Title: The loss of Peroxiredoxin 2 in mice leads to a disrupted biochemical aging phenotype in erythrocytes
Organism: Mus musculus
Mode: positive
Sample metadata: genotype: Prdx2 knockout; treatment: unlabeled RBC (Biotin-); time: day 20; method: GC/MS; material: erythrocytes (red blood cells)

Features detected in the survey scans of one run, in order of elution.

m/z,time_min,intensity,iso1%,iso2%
95.5,15.41,1.2e5,-,-
177.1,15.41,9.4e4,-,-
72.4,15.42,2.3e5,-,-
210.1,15.42,8.3e4,-,-
89.0,15.43,6.5e4,-,-
222.2,15.43,1.1e5,-,-
71.4,15.45,7.5e4,-,-
489.3,15.45,6.4e4,-,-
249.0,15.46,1.4e5,-,-
205.9,15.46,1.9e5,-,-
132.8,15.47,2.2e5,-,-
204.8,15.47,1.1e5,-,-
177.0,15.48,9.4e4,-,-
59.1,15.48,8.3e4,-,-
117.2,15.48,7.2e4,-,-
280.1,15.48,1.5e5,-,-
429.9,15.48,9.1e4,-,-
210.1,15.48,6.8e4,-,-
206.3,15.49,3.3e5,-,-
219.4,15.49,8.5e4,-,-
283.3,15.50,1.1e5,-,-
132.1,15.50,7.0e4,-,-
429.0,15.50,1.8e5,-,-
115.0,15.50,8.3e4,-,-
279.1,15.50,7.8e4,-,-
66.2,15.50,6.5e4,-,-
266.0,15.51,7.6e4,-,-
269.1,15.51,7.1e4,-,-
95.3,15.51,6.6e4,-,-
252.9,15.51,6.5e4,-,-
205.5,15.52,1.3e5,-,-
135.3,15.52,7.0e4,-,-
265.0,15.53,1.9e5,-,-
206.0,15.53,2.5e5,-,-
250.8,15.54,7.2e4,-,-
251.1,15.54,8.2e4,-,-
206.3,15.55,3.5e5,-,-
96.7,15.55,9.2e4,-,-
135.0,15.55,9.4e4,-,-
204.4,15.55,1.1e5,-,-
